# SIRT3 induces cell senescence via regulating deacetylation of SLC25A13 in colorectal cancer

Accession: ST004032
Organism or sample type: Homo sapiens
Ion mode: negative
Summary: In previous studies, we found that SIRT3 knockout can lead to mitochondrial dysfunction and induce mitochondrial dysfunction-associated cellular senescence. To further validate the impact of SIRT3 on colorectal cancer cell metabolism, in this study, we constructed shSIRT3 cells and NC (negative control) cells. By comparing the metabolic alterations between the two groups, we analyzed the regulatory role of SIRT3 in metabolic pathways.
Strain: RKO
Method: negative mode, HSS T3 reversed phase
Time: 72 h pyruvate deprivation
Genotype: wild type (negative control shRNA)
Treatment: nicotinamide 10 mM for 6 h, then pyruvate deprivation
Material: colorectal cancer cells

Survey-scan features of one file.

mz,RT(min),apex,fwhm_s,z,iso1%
532.035,1.77,1.9e5,9,-,-
422.007,1.77,1.8e5,17,-,-
111.056,1.77,1.8e5,7,-,-
152.044,1.77,1.7e5,7,-,-
228.097,1.77,1.6e5,14,-,-
192.021,1.78,6.2e5,11,-,-
260.056,1.78,4.7e5,8,-,-
302.098,1.78,3.2e5,17,-,-
299.092,1.78,3.0e5,7,-,-
363.053,1.78,2.5e5,9,-,-
386.023,1.78,2.2e5,12,-,-
388.989,1.78,2.1e5,5,-,-
275.913,1.78,2.0e5,11,-,-
90.990,1.78,1.9e5,8,-,-
126.005,1.78,1.8e5,10,-,-
474.076,1.78,1.8e5,7,-,-
146.964,1.80,1.9e6,22,-,-
164.037,1.80,1.6e6,32,-,-
146.995,1.80,6.3e5,14,-,-
402.967,1.80,5.1e5,17,-,-
112.015,1.80,3.5e5,7,-,-
279.038,1.80,3.0e5,16,-,-
288.082,1.80,2.7e5,7,-,-
283.944,1.80,2.5e5,9,-,-
390.114,1.80,2.2e5,12,-,-
206.066,1.80,2.1e5,10,-,-
201.112,1.80,2.0e5,22,-,-
334.976,1.80,1.8e5,5,-,-
232.025,1.80,1.8e5,13,-,-
216.030,1.81,2.1e6,8,1,11
308.072,1.81,2.1e6,11,1,10
306.057,1.81,1.8e6,15,1,13
173.019,1.81,1.2e6,17,-,-
122.023,1.81,1.2e6,82,-,-
131.033,1.81,1.1e6,122,-,-
143.008,1.81,8.8e5,15,-,-
175.023,1.81,7.8e5,11,-,-
144.065,1.81,6.9e5,79,-,-
206.001,1.81,5.0e5,8,-,-
412.996,1.81,4.6e5,15,-,-
